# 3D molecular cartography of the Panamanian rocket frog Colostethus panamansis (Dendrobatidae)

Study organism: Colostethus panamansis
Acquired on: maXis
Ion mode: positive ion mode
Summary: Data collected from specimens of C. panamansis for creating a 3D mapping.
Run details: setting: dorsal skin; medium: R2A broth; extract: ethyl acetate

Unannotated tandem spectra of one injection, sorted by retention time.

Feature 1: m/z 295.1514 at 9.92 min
strong (>30%): 120.081
medium (5-30%): 103.049 109.059 113.037 121.075 130.063 131.076 135.090 136.075 146.056 165.055 166.086 166.110 167.116 193.124 210.958 221.024 222.127 223.130 231.144 240.094 277.077

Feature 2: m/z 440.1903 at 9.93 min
strong (>30%): 120.080 136.075 247.107
medium (5-30%): 137.075 153.066 166.087 167.075 170.054 170.081 191.022 198.071 199.083 202.087 204.098 205.097 211.097 214.141 237.065 262.138 301.128 304.156 320.129

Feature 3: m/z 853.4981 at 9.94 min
strong (>30%): 183.151 211.145 385.188 413.184 441.309 595.327 623.321
medium (5-30%): 184.149 217.134 266.122 324.232 348.074 386.204 414.179 482.251 510.242 511.239 596.327 624.326 625.319 736.401 738.419

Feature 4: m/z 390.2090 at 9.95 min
strong (>30%): 120.081 231.114
medium (5-30%): 121.086 132.101 143.070 186.093 187.093 203.120 259.110
weak (<5%): 146.061 159.019 193.096 200.093 222.090 232.114 233.089 233.114 240.086 265.005 279.123 279.169 337.990

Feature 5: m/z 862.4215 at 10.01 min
strong (>30%): 263.137 326.170 372.153
medium (5-30%): 166.085 169.132 170.136 197.126 264.143 298.176 327.171 373.155 374.170 443.224 444.228 471.220 472.218 588.295 589.301 600.265 601.263
weak (<5%): 348.074 392.179

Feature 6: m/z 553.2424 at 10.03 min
strong (>30%): 120.081 166.085 231.111 277.116
medium (5-30%): 136.061 167.094 195.135 211.107 231.070 249.117 259.106 278.117 316.099 347.012 348.028 348.069 411.253 427.401 527.293 550.234 551.176 551.308

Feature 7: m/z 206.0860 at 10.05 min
strong (>30%): 118.065 120.080 130.065
medium (5-30%): 103.056 117.055 131.072 132.081 142.063 143.072 144.081 146.061 160.076 170.058 188.072
weak (<5%): 115.051 119.067 128.044 131.044

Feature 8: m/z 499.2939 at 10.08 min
strong (>30%): 499.288
medium (5-30%): 98.065 120.079 139.010 140.076 148.075 170.100 172.117 181.101 186.092 191.145 225.125 242.110 250.115 266.178 270.860 296.184 303.041 319.255 334.250 406.420 456.297

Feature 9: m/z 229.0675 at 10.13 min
strong (>30%): 212.039
medium (5-30%): 125.071 158.028 159.032 186.056 213.040 229.066
weak (<5%): 103.054 105.067 108.046 109.105 160.026 184.048 185.053 214.032

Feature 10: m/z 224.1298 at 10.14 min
strong (>30%): 190.998 207.035 209.008
medium (5-30%): 121.026 130.058 131.082 135.054 135.097 143.071 150.988 159.029 165.126 166.999 169.042 177.078 178.130 181.978 192.004 194.104 195.039 197.982 212.974

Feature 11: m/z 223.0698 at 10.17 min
strong (>30%): 169.027 181.103 207.031 209.010 210.018
medium (5-30%): 130.987 131.091 135.052 163.087 163.107 175.088 177.025 177.122 190.996 191.049 191.835 192.009 194.112 194.992 202.967 203.044 213.066

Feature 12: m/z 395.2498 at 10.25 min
strong (>30%): 395.245
medium (5-30%): 107.050 120.082 124.085 141.137 144.063 146.062 157.129 165.047 195.056 216.085 221.069 233.076 249.081 256.073 264.110 283.080 285.047 294.141 343.142 379.182 393.216

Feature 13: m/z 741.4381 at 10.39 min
strong (>30%): 255.111 283.109 380.160
medium (5-30%): 188.072 192.032 227.116 251.122 256.115 259.059 260.083 284.111 348.074 381.165 382.152 411.042 441.317 453.220 465.260 466.262 493.243 494.238 739.320

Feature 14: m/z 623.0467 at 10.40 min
strong (>30%): 477.987 540.004 558.011
medium (5-30%): 289.943 290.931 291.940 331.952 351.960 353.953 393.969 413.975 415.972 455.982 457.979 475.990 541.010
weak (<5%): 269.935 287.943 311.944 329.958 416.958 478.988

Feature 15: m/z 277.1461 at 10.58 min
strong (>30%): 179.106 235.168
medium (5-30%): 155.085 219.136 236.173
weak (<5%): 109.100 147.044 147.121 180.108 192.115 201.126 204.804 235.125 275.167

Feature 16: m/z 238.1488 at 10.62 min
strong (>30%): 178.122
medium (5-30%): 108.080 109.101 119.085 136.112 148.074 179.127
weak (<5%): 121.089 136.071 137.095 149.083

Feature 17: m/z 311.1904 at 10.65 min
strong (>30%): 209.117
medium (5-30%): 97.120 125.061 135.046 145.105 151.110 153.053 159.094 161.094 162.053 163.084 181.124 192.092 197.037 206.055 210.115 237.109 255.106 265.050 265.178 266.148 272.891

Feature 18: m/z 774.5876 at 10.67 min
strong (>30%): 628.507 629.528
medium (5-30%): 119.089 153.126 162.902 171.142 252.242 253.217 270.245 351.167 362.273 363.171 382.187 407.080 415.226 432.195 437.187 438.193 440.381 456.939 738.565 756.543

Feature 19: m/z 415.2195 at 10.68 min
strong (>30%): 119.085
medium (5-30%): 107.087 120.083 135.079 155.119 213.102 381.296
weak (<5%): 95.864 118.088 130.084 131.046 136.038 138.044 146.087 147.121 169.133 210.959 225.159 251.115 280.132 291.174 413.334

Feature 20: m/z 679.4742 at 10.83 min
strong (>30%): 677.445 679.464
medium (5-30%): 98.976 102.059 162.918 224.264 229.148 277.020 287.146 321.236 333.198 337.226 353.229 365.219 367.188 438.193 525.124 590.260 591.280 592.293 649.024 677.304

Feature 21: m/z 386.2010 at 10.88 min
strong (>30%): 154.159 214.180
medium (5-30%): 155.160 172.169 196.168 215.183 232.189 299.066
weak (<5%): 97.059 98.097 110.101 111.075 112.073 183.189 209.060 223.061 227.187 249.185 298.091 342.194

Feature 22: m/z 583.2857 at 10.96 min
strong (>30%): 583.279
medium (5-30%): 103.121 123.066 195.039 207.094 228.115 229.153 234.081 237.105 290.224 293.247 302.074 308.195 308.232 317.164 321.199 336.224 338.026 363.057 367.037 408.287 435.208

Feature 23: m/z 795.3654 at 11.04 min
strong (>30%): 115.076 142.952 161.027 173.077 209.115 225.128 343.110 355.986 375.034 380.139 402.110 416.160 424.122 445.085 481.164 505.198 619.431 705.361 706.349 737.430 749.350 750.337

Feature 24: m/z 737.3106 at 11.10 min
strong (>30%): 380.144
medium (5-30%): 156.025 265.114 381.146
weak (<5%): 402.122

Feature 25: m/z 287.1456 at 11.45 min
strong (>30%): 112.075 224.094 225.100 267.114 269.125
medium (5-30%): 113.079 130.066 158.060 182.089 183.094 197.105 209.074 209.104 211.090 225.161 226.110 236.097 239.114 241.094 251.114 268.117 285.126

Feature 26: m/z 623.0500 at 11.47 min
strong (>30%): 477.988 540.005 558.016
medium (5-30%): 125.992 269.934 274.932 287.951 289.943 331.955 351.957 393.972 394.971 395.967 413.976 415.974 455.985 457.980 475.992 541.010 559.015
weak (<5%): 290.929 291.936

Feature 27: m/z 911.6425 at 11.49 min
strong (>30%): 150.993 173.119 175.125 217.076 265.144 285.043 291.217 315.132 360.097 361.201 425.116 462.163 486.348 488.997 534.156 572.256 615.117 695.346 749.418 909.426 909.558 909.614

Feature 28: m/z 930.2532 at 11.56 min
strong (>30%): 223.061 299.062 300.065 355.070 356.070 357.067 358.069 359.028 361.023 371.102 372.102 373.098 429.088 430.093
medium (5-30%): 225.042 301.058 359.060 360.034 375.083 431.092 432.084 445.115

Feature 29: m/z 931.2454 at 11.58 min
strong (>30%): 357.069 929.235 931.233
medium (5-30%): 223.058 299.061 301.061 302.055 355.075 356.073 358.070 359.026 359.080 360.035 361.026 362.029 371.107 372.104 373.103 374.092 430.098 431.088 929.152

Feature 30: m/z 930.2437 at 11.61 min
strong (>30%): 299.063 300.064 301.060 355.069 356.071 357.067 358.066 359.026 361.023 371.100 373.098 431.090
medium (5-30%): 167.055 223.064 225.058 286.012 287.009 360.028 372.101 374.099 429.090 430.088
